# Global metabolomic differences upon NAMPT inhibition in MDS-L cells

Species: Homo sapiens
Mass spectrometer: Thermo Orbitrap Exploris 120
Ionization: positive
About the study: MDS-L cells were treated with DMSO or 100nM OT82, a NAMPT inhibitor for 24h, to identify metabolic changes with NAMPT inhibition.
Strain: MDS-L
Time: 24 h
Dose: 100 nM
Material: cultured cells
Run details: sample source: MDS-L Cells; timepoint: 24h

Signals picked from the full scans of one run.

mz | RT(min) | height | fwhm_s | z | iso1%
74.096 | 0.03 | 9.7e5 | 3 | - | -
90.507 | 0.04 | 9.0e5 | 2 | - | -
126.972 | 0.05 | 5.1e5 | 6 | - | -
99.014 | 0.06 | 2.4e6 | 5 | - | -
90.009 | 0.06 | 1.3e6 | 6 | - | -
98.014 | 0.06 | 9.7e5 | 7 | - | -
98.512 | 0.06 | 3.7e7 | 6 | - | -
89.507 | 0.06 | 1.9e7 | 6 | - | -
141.959 | 0.06 | 7.3e6 | 5 | 1 | 3
97.515 | 0.06 | 2.3e6 | 5 | - | -
87.004 | 0.06 | 2.3e6 | 6 | - | -
77.999 | 0.06 | 1.7e6 | 5 | - | -
118.528 | 0.06 | 1.4e6 | 6 | - | -
88.509 | 0.06 | 1.1e6 | 5 | - | -
113.964 | 0.07 | 6.6e6 | 5 | 1 | 2
131.974 | 0.07 | 1.6e6 | 6 | 1 | 3
99.013 | 0.07 | 8.1e5 | 4 | - | -
68.993 | 0.07 | 7.4e5 | 3 | - | -
110.522 | 0.07 | 6.3e5 | 4 | - | -
110.020 | 0.07 | 7.4e6 | 5 | - | -
182.985 | 0.07 | 6.9e6 | 5 | 1 | 5
159.969 | 0.07 | 3.1e6 | 5 | 1 | 3
154.990 | 0.07 | 2.4e6 | 5 | 1 | 4
112.528 | 0.07 | 9.0e5 | 6 | - | -
287.889 | 0.07 | 7.6e5 | 4 | - | -
223.988 | 0.07 | 6.1e5 | 13 | 1 | 7
139.963 | 0.07 | 4.9e5 | 5 | - | -
68.993 | 0.09 | 5.4e5 | 3 | - | -
99.014 | 0.31 | 5.8e5 | 18 | - | -
171.993 | 0.52 | 6.4e5 | 26 | 1 | 4
70.013 | 0.54 | 4.9e5 | 29 | - | -
176.972 | 0.56 | 7.9e5 | 26 | - | -
307.653 | 0.56 | 6.2e5 | 3 | 2 | 25
205.438 | 0.57 | 1.7e6 | 3 | 3 | 29
82.537 | 0.58 | 1.0e7 | 2 | 1 | 1
73.532 | 0.58 | 2.3e6 | 2 | - | -
83.039 | 0.58 | 5.7e5 | 2 | - | -
229.099 | 0.58 | 5.4e5 | 2 | 3 | 24
94.045 | 0.59 | 2.2e6 | 2 | - | -
83.536 | 0.59 | 1.6e6 | 2 | - | -
83.038 | 0.59 | 1.3e6 | 2 | - | -
151.035 | 0.59 | 1.1e6 | 2 | 1 | 5
71.029 | 0.59 | 9.3e5 | 2 | - | -
128.019 | 0.59 | 5.1e5 | 2 | - | -
272.944 | 0.61 | 5.8e5 | 2 | 1 | 13
702.864 | 0.63 | 2.2e7 | 2 | 1 | 11
634.876 | 0.63 | 2.1e7 | 2 | 1 | 10
770.851 | 0.63 | 1.7e7 | 2 | 1 | 11
838.838 | 0.63 | 1.3e7 | 1 | 1 | 13
906.826 | 0.63 | 8.3e6 | 1 | 1 | 15
668.870 | 0.63 | 7.5e6 | 1 | 1 | 9
736.858 | 0.63 | 7.3e6 | 1 | 1 | 12
804.845 | 0.63 | 5.7e6 | 1 | 1 | 12
203.223 | 0.63 | 5.6e6 | 3 | 1 | 13
872.832 | 0.63 | 4.1e6 | 1 | 1 | 14
600.883 | 0.63 | 3.6e6 | 1 | 1 | 12
940.820 | 0.63 | 2.5e6 | 1 | - | -
710.851 | 0.63 | 2.4e6 | 1 | 1 | 19
974.814 | 0.63 | 2.3e6 | 1 | - | -
744.844 | 0.63 | 2.1e6 | 1 | 1 | 13
778.838 | 0.63 | 2.0e6 | 1 | 1 | 17
676.857 | 0.63 | 1.9e6 | 1 | 1 | 17
812.832 | 0.63 | 1.8e6 | 1 | 1 | 23
737.359 | 0.63 | 1.7e6 | 1 | 2 | 48
703.365 | 0.63 | 1.7e6 | 1 | - | -
669.372 | 0.63 | 1.6e6 | 1 | - | -
771.353 | 0.63 | 1.6e6 | 1 | 2 | 113
846.825 | 0.63 | 1.5e6 | 1 | 1 | 19
642.863 | 0.63 | 1.4e6 | 1 | 1 | 15
880.820 | 0.63 | 1.4e6 | 1 | - | -
805.346 | 0.63 | 1.4e6 | 1 | 2 | 49
650.850 | 0.63 | 1.3e6 | 2 | 1 | 11
718.838 | 0.63 | 1.2e6 | 2 | - | -
839.340 | 0.63 | 1.1e6 | 1 | 2 | 153
914.813 | 0.63 | 1.1e6 | 1 | - | -
873.334 | 0.63 | 1.1e6 | 1 | 2 | 55
786.825 | 0.63 | 1.1e6 | 2 | - | -
635.378 | 0.63 | 1.0e6 | 1 | - | -
907.328 | 0.63 | 9.3e5 | 1 | 2 | 131
948.807 | 0.63 | 8.4e5 | 1 | 1 | 25
941.321 | 0.63 | 7.8e5 | 1 | - | -
922.800 | 0.63 | 7.4e5 | 1 | - | -
601.384 | 0.63 | 6.3e5 | 1 | 2 | 68
608.869 | 0.63 | 6.2e5 | 1 | - | -
813.334 | 0.63 | 5.9e5 | 1 | 2 | 69
779.340 | 0.63 | 5.8e5 | 1 | 2 | 58
745.346 | 0.63 | 5.5e5 | 1 | 2 | 50
711.352 | 0.63 | 5.5e5 | 1 | 2 | 84
365.194 | 0.63 | 5.3e5 | 4 | - | -
226.951 | 0.63 | 1.1e8 | 2 | 1 | 3
90.977 | 0.63 | 3.7e7 | 2 | 1 | 1
430.914 | 0.63 | 3.2e7 | 2 | 1 | 7
362.926 | 0.63 | 2.8e7 | 2 | 1 | 5
158.964 | 0.63 | 2.5e7 | 2 | 1 | 2
498.901 | 0.63 | 2.2e7 | 2 | 1 | 8
566.889 | 0.63 | 2.1e7 | 2 | 1 | 8
146.165 | 0.63 | 1.2e7 | 3 | 1 | 7
294.939 | 0.63 | 8.9e6 | 2 | 1 | 5
242.925 | 0.63 | 6.3e6 | 2 | 1 | 3
425.215 | 0.63 | 4.5e6 | 4 | 1 | 22
446.888 | 0.63 | 2.5e6 | 2 | 1 | 7
378.900 | 0.63 | 2.5e6 | 2 | 1 | 5
514.875 | 0.63 | 1.9e6 | 1 | 1 | 9
582.863 | 0.63 | 1.3e6 | 2 | - | -
310.913 | 0.63 | 1.2e6 | 2 | - | -
854.812 | 0.63 | 1.0e6 | 1 | - | -
174.938 | 0.63 | 7.8e5 | 2 | - | -
106.951 | 0.63 | 5.1e5 | 2 | - | -
662.824 | 0.64 | 6.5e6 | 1 | - | -
512.875 | 0.64 | 3.5e6 | 2 | - | -
164.930 | 0.64 | 3.8e7 | 1 | - | -
232.917 | 0.64 | 1.4e7 | 1 | - | -
300.905 | 0.64 | 1.3e7 | 1 | - | -
322.887 | 0.64 | 1.0e7 | 1 | - | -
436.880 | 0.64 | 9.0e6 | 1 | - | -
504.867 | 0.64 | 7.2e6 | 1 | - | -
254.899 | 0.64 | 7.0e6 | 1 | - | -
368.892 | 0.64 | 6.0e6 | 1 | - | -
352.876 | 0.64 | 3.2e6 | 1 | - | -
284.889 | 0.64 | 3.0e6 | 1 | - | -
262.907 | 0.64 | 2.2e6 | 1 | - | -
306.871 | 0.64 | 1.4e6 | 1 | - | -
316.879 | 0.64 | 1.3e6 | 1 | - | -
248.891 | 0.64 | 1.1e6 | 1 | - | -
186.912 | 0.64 | 9.9e5 | 1 | - | -
278.923 | 0.64 | 8.2e5 | 1 | - | -
352.898 | 0.65 | 5.0e6 | 1 | - | -
420.885 | 0.65 | 5.0e6 | 1 | - | -
312.858 | 0.65 | 3.5e6 | 1 | - | -
219.083 | 0.65 | 1.9e6 | 1 | - | -
556.860 | 0.65 | 1.8e6 | 1 | - | -
284.910 | 0.65 | 1.5e6 | 1 | - | -
314.855 | 0.65 | 9.6e5 | 1 | - | -
614.300 | 0.65 | 9.6e5 | 2 | - | -
292.873 | 0.65 | 8.7e5 | 1 | - | -
246.868 | 0.65 | 6.6e5 | 1 | - | -
364.829 | 0.65 | 6.5e5 | 1 | - | -
197.101 | 0.65 | 6.1e5 | 1 | - | -
426.830 | 0.65 | 5.2e5 | 1 | - | -
216.923 | 0.65 | 3.2e7 | 1 | 1 | 2
342.869 | 0.65 | 3.1e6 | 1 | - | -
410.856 | 0.65 | 3.1e6 | 1 | - | -
290.876 | 0.65 | 3.0e6 | 1 | - | -
402.825 | 0.65 | 2.9e6 | 1 | - | -
400.827 | 0.65 | 2.8e6 | 1 | - | -
274.881 | 0.65 | 2.5e6 | 1 | - | -
344.866 | 0.65 | 2.3e6 | 1 | - | -
244.871 | 0.65 | 2.3e6 | 1 | - | -
232.897 | 0.65 | 2.2e6 | 1 | - | -
412.853 | 0.65 | 2.0e6 | 1 | - | -
276.878 | 0.65 | 1.9e6 | 1 | - | -
302.829 | 0.65 | 1.9e6 | 2 | - | -
175.119 | 0.65 | 1.5e6 | 4 | - | -
148.935 | 0.65 | 1.3e6 | 2 | - | -
304.826 | 0.65 | 1.2e6 | 2 | - | -
280.092 | 0.65 | 1.1e6 | 1 | - | -
408.790 | 0.65 | 1.1e6 | 1 | - | -
348.835 | 0.65 | 8.6e5 | 1 | - | -
129.139 | 0.65 | 8.1e5 | 5 | - | -
234.894 | 0.65 | 8.0e5 | 1 | - | -
534.737 | 0.65 | 5.8e5 | 1 | - | -
215.223 | 0.65 | 5.5e5 | 2 | - | -
228.037 | 0.65 | 5.3e5 | 1 | - | -
350.832 | 0.65 | 5.1e5 | 1 | - | -
582.273 | 0.65 | 4.8e5 | 1 | - | -
150.932 | 0.65 | 4.8e5 | 1 | - | -
206.894 | 0.66 | 8.8e6 | 2 | - | -
208.891 | 0.66 | 5.9e6 | 2 | - | -
392.796 | 0.66 | 3.1e6 | 1 | - | -
334.837 | 0.66 | 2.2e6 | 1 | - | -
332.840 | 0.66 | 2.2e6 | 1 | - | -
390.799 | 0.66 | 2.2e6 | 1 | - | -
450.754 | 0.66 | 1.9e6 | 1 | - | -
460.783 | 0.66 | 1.7e6 | 1 | - | -
458.786 | 0.66 | 1.3e6 | 1 | - | -
406.793 | 0.66 | 1.1e6 | 1 | - | -
210.888 | 0.66 | 1.0e6 | 2 | - | -
466.749 | 0.66 | 9.0e5 | 1 | - | -
464.752 | 0.66 | 7.2e5 | 1 | - | -
336.834 | 0.66 | 7.0e5 | 1 | - | -
264.853 | 0.66 | 3.6e6 | 1 | - | -
266.850 | 0.66 | 3.6e6 | 1 | - | -
324.808 | 0.66 | 3.2e6 | 1 | - | -
382.767 | 0.66 | 3.2e6 | 1 | - | -
206.055 | 0.66 | 3.0e6 | 2 | - | -
322.811 | 0.66 | 2.6e6 | 1 | - | -
384.764 | 0.66 | 2.3e6 | 1 | - | -
440.726 | 0.66 | 2.2e6 | 1 | - | -
380.770 | 0.66 | 2.1e6 | 1 | - | -
442.723 | 0.66 | 1.7e6 | 1 | - | -
326.805 | 0.66 | 1.5e6 | 1 | - | -
498.684 | 0.66 | 1.4e6 | 1 | - | -
500.681 | 0.66 | 1.3e6 | 1 | - | -
438.728 | 0.66 | 1.2e6 | 1 | - | -
508.713 | 0.66 | 1.2e6 | 1 | - | -
268.847 | 0.66 | 1.1e6 | 1 | - | -
568.669 | 0.66 | 8.7e5 | 1 | - | -
502.678 | 0.66 | 7.8e5 | 1 | - | -
444.720 | 0.66 | 7.0e5 | 1 | - | -
398.741 | 0.66 | 6.8e5 | 1 | - | -
224.865 | 0.66 | 6.6e5 | 2 | - | -
496.687 | 0.66 | 6.5e5 | 1 | - | -
386.761 | 0.66 | 6.5e5 | 1 | - | -
616.599 | 0.66 | 5.9e5 | 1 | - | -
524.708 | 0.66 | 5.5e5 | 1 | - | -
340.782 | 0.66 | 5.2e5 | 1 | - | -
558.640 | 0.66 | 9.6e5 | 1 | - | -
556.643 | 0.66 | 9.4e5 | 1 | - | -
560.637 | 0.66 | 6.3e5 | 1 | - | -
614.602 | 0.66 | 5.1e5 | 1 | - | -
80.948 | 0.67 | 3.6e7 | 2 | - | -
82.945 | 0.67 | 1.3e7 | 2 | - | -
256.821 | 0.67 | 1.2e7 | 2 | - | -
254.824 | 0.67 | 9.3e6 | 2 | - | -
258.818 | 0.67 | 5.4e6 | 2 | - | -
196.865 | 0.67 | 4.7e6 | 2 | - | -
316.777 | 0.67 | 4.6e6 | 2 | - | -
198.862 | 0.67 | 4.6e6 | 2 | - | -
138.907 | 0.67 | 4.4e6 | 2 | - | -
96.922 | 0.67 | 4.3e6 | 2 | - | -
140.904 | 0.67 | 2.9e6 | 2 | - | -
200.859 | 0.67 | 1.5e6 | 2 | - | -
272.795 | 0.67 | 1.4e6 | 2 | - | -
318.774 | 0.67 | 1.4e6 | 2 | - | -
98.919 | 0.67 | 1.4e6 | 2 | - | -
388.712 | 0.67 | 1.3e6 | 1 | - | -
270.798 | 0.67 | 1.1e6 | 2 | - | -
390.709 | 0.67 | 1.0e6 | 2 | - | -
446.671 | 0.67 | 1.0e6 | 2 | - | -
330.753 | 0.67 | 9.6e5 | 2 | - | -
784.440 | 0.67 | 7.8e5 | 2 | - | -
386.715 | 0.67 | 6.9e5 | 2 | - | -
332.751 | 0.67 | 6.9e5 | 1 | - | -
274.792 | 0.67 | 6.6e5 | 2 | - | -
142.901 | 0.67 | 5.8e5 | 2 | - | -
392.706 | 0.67 | 5.8e5 | 2 | - | -
222.889 | 0.67 | 9.8e6 | 8 | - | -
280.847 | 0.67 | 7.1e6 | 6 | - | -
314.779 | 0.67 | 7.1e6 | 2 | - | -
372.738 | 0.67 | 5.9e6 | 2 | - | -
184.073 | 0.67 | 5.0e6 | 1 | - | -
430.697 | 0.67 | 4.9e6 | 2 | - | -
432.694 | 0.67 | 4.6e6 | 2 | - | -
374.735 | 0.67 | 4.4e6 | 2 | - | -
282.844 | 0.67 | 4.4e6 | 6 | - | -
312.782 | 0.67 | 4.2e6 | 2 | - | -
338.806 | 0.67 | 4.1e6 | 6 | - | -
340.803 | 0.67 | 3.9e6 | 6 | - | -
398.762 | 0.67 | 3.6e6 | 3 | - | -
456.720 | 0.67 | 3.6e6 | 2 | - | -
490.653 | 0.67 | 3.4e6 | 1 | - | -
370.741 | 0.67 | 3.2e6 | 2 | - | -
224.886 | 0.67 | 3.2e6 | 7 | - | -
488.656 | 0.67 | 3.0e6 | 2 | - | -
396.765 | 0.67 | 2.8e6 | 4 | - | -
434.691 | 0.67 | 2.5e6 | 2 | - | -
514.679 | 0.67 | 2.4e6 | 2 | - | -
428.700 | 0.67 | 2.3e6 | 2 | - | -
548.611 | 0.67 | 2.2e6 | 2 | - | -
492.650 | 0.67 | 2.1e6 | 2 | - | -
458.717 | 0.67 | 2.1e6 | 2 | - | -
454.723 | 0.67 | 2.1e6 | 3 | - | -
376.732 | 0.67 | 1.9e6 | 2 | - | -
516.676 | 0.67 | 1.8e6 | 2 | - | -
400.759 | 0.67 | 1.7e6 | 3 | - | -
606.570 | 0.67 | 1.7e6 | 1 | - | -
258.865 | 0.67 | 1.6e6 | 8 | - | -
572.638 | 0.67 | 1.5e6 | 2 | - | -
574.635 | 0.67 | 1.5e6 | 2 | - | -
546.614 | 0.67 | 1.5e6 | 2 | - | -
608.567 | 0.67 | 1.5e6 | 1 | - | -
550.608 | 0.67 | 1.5e6 | 2 | - | -
342.800 | 0.67 | 1.3e6 | 5 | - | -
632.593 | 0.67 | 1.2e6 | 2 | - | -
604.573 | 0.67 | 1.2e6 | 2 | - | -
512.682 | 0.67 | 1.2e6 | 2 | - | -
260.815 | 0.67 | 1.2e6 | 2 | - | -
296.821 | 0.67 | 1.2e6 | 4 | - | -
260.862 | 0.67 | 1.2e6 | 8 | - | -
448.668 | 0.67 | 1.1e6 | 2 | - | -
486.659 | 0.67 | 1.1e6 | 2 | - | -
690.552 | 0.67 | 1.1e6 | 2 | - | -
630.596 | 0.67 | 1.0e6 | 2 | - | -
666.526 | 0.67 | 1.0e6 | 1 | - | -
506.627 | 0.67 | 9.8e5 | 1 | - | -
664.528 | 0.67 | 9.5e5 | 1 | - | -
434.738 | 0.67 | 9.0e5 | 2 | - | -
414.736 | 0.67 | 8.8e5 | 2 | - | -
552.606 | 0.67 | 8.8e5 | 1 | - | -
576.632 | 0.67 | 8.8e5 | 2 | - | -
356.777 | 0.67 | 8.7e5 | 4 | - | -
782.443 | 0.67 | 8.6e5 | 1 | - | -
436.688 | 0.67 | 8.5e5 | 2 | - | -
376.780 | 0.67 | 8.4e5 | 3 | - | -
504.630 | 0.67 | 8.3e5 | 1 | - | -
688.555 | 0.67 | 8.2e5 | 2 | - | -
494.647 | 0.67 | 8.1e5 | 1 | - | -
472.694 | 0.67 | 8.1e5 | 2 | - | -
298.818 | 0.67 | 7.9e5 | 6 | - | -
780.446 | 0.67 | 7.9e5 | 1 | - | -
610.564 | 0.67 | 7.8e5 | 2 | - | -
284.841 | 0.67 | 7.8e5 | 4 | - | -
564.585 | 0.67 | 7.8e5 | 1 | - | -
518.673 | 0.67 | 7.7e5 | 2 | - | -
354.780 | 0.67 | 7.6e5 | 6 | - | -
570.641 | 0.67 | 7.6e5 | 2 | - | -
316.824 | 0.67 | 7.2e5 | 3 | - | -
634.591 | 0.67 | 7.2e5 | 2 | - | -
692.549 | 0.67 | 7.1e5 | 2 | - | -
460.715 | 0.67 | 6.8e5 | 2 | - | -
450.665 | 0.67 | 6.7e5 | 1 | - | -
530.653 | 0.67 | 6.6e5 | 2 | - | -
544.617 | 0.67 | 6.6e5 | 1 | - | -
662.531 | 0.67 | 6.4e5 | 1 | - | -
722.487 | 0.67 | 6.4e5 | 1 | - | -
566.582 | 0.67 | 6.1e5 | 1 | - | -
724.484 | 0.67 | 6.1e5 | 1 | - | -
562.588 | 0.67 | 6.0e5 | 1 | - | -
622.544 | 0.67 | 6.0e5 | 2 | - | -
374.783 | 0.67 | 5.9e5 | 6 | - | -
412.739 | 0.67 | 5.9e5 | 3 | - | -
508.624 | 0.67 | 5.9e5 | 1 | - | -
328.756 | 0.67 | 5.8e5 | 2 | - | -
668.523 | 0.67 | 5.8e5 | 2 | - | -
532.650 | 0.67 | 5.8e5 | 2 | - | -
444.674 | 0.67 | 5.4e5 | 1 | - | -
576.679 | 0.67 | 5.1e5 | 8 | - | -
474.691 | 0.67 | 5.1e5 | 3 | - | -
628.599 | 0.67 | 5.0e5 | 2 | - | -
786.437 | 0.67 | 4.9e5 | 1 | - | -
748.511 | 0.67 | 4.8e5 | 2 | - | -
590.609 | 0.67 | 4.8e5 | 2 | - | -
104.107 | 0.68 | 6.3e7 | 1 | 1 | 6
203.053 | 0.68 | 1.4e6 | 2 | - | -
148.060 | 0.68 | 1.3e6 | 1 | - | -
318.821 | 0.68 | 7.2e5 | 4 | - | -
436.735 | 0.68 | 5.9e5 | 2 | - | -
132.077 | 0.68 | 3.8e6 | 1 | - | -
162.112 | 0.68 | 1.1e6 | 1 | - | -
116.071 | 0.69 | 6.7e6 | 1 | - | -
74.060 | 0.69 | 6.2e6 | 1 | - | -
308.091 | 0.69 | 8.0e6 | 1 | 1 | 9
132.102 | 0.69 | 7.9e6 | 1 | - | -
330.073 | 0.69 | 3.9e6 | 1 | - | -
204.123 | 0.69 | 3.2e6 | 1 | - | -
352.055 | 0.69 | 2.5e6 | 1 | - | -
101.003 | 0.69 | 2.3e6 | 1 | - | -
118.086 | 0.69 | 2.1e6 | 1 | - | -
192.159 | 0.69 | 1.9e6 | 1 | - | -
374.037 | 0.69 | 1.6e6 | 1 | - | -
170.081 | 0.69 | 1.3e6 | 1 | - | -
86.097 | 0.69 | 1.2e6 | 1 | - | -
130.050 | 0.69 | 1.0e6 | 1 | - | -
182.081 | 0.69 | 1.0e6 | 1 | - | -
167.079 | 0.69 | 9.4e5 | 1 | - | -
194.118 | 0.69 | 9.4e5 | 1 | - | -
166.086 | 0.69 | 8.9e5 | 1 | - | -
218.139 | 0.69 | 7.9e5 | 1 | - | -
472.014 | 0.69 | 5.8e5 | 1 | - | -
493.996 | 0.69 | 5.5e5 | 1 | - | -
516.724 | 0.69 | 5.3e5 | 7 | - | -
79.021 | 0.70 | 1.1e8 | 2 | 1 | 2
142.948 | 0.70 | 1.6e7 | 4 | - | -
180.904 | 0.70 | 3.0e6 | 6 | - | -
157.035 | 0.70 | 2.5e6 | 1 | - | -
217.105 | 0.70 | 2.1e6 | 1 | 1 | 8
261.131 | 0.70 | 1.8e6 | 1 | 1 | 12
400.806 | 0.70 | 1.7e6 | 4 | - | -
238.863 | 0.70 | 1.2e6 | 6 | - | -
173.078 | 0.70 | 1.1e6 | 1 | - | -
130.159 | 0.70 | 1.1e6 | 2 | - | -
460.762 | 0.70 | 8.8e5 | 5 | - | -
482.744 | 0.70 | 7.4e5 | 5 | - | -
158.922 | 0.70 | 7.2e5 | 5 | - | -
480.747 | 0.70 | 6.9e5 | 6 | - | -
240.925 | 0.70 | 6.8e5 | 3 | - | -
364.829 | 0.70 | 5.0e5 | 4 | - | -
262.907 | 0.70 | 8.9e6 | 3 | - | -
342.848 | 0.70 | 4.0e6 | 4 | - | -
284.889 | 0.70 | 3.5e6 | 3 | - | -
320.866 | 0.70 | 2.8e6 | 4 | - | -
382.866 | 0.70 | 2.6e6 | 2 | - | -
404.848 | 0.70 | 2.0e6 | 2 | - | -
344.845 | 0.70 | 1.2e6 | 4 | - | -
402.803 | 0.70 | 1.1e6 | 4 | - | -
458.765 | 0.70 | 9.7e5 | 5 | - | -
278.881 | 0.70 | 9.2e5 | 2 | - | -
462.807 | 0.70 | 8.0e5 | 3 | - | -
322.863 | 0.70 | 8.0e5 | 4 | - | -
518.721 | 0.70 | 6.8e5 | 6 | - | -
520.765 | 0.70 | 6.1e5 | 2 | - | -
358.822 | 0.70 | 5.8e5 | 4 | - | -
305.157 | 0.70 | 5.5e5 | 2 | - | -
80.021 | 0.70 | 5.2e5 | 2 | - | -
300.863 | 0.70 | 5.1e5 | 3 | - | -
98.984 | 0.71 | 2.5e7 | 4 | - | -
502.825 | 0.71 | 7.6e5 | 2 | - | -
422.788 | 0.71 | 5.7e5 | 5 | - | -
436.783 | 0.71 | 5.2e5 | 7 | - | -
438.780 | 0.71 | 4.9e5 | 5 | - | -
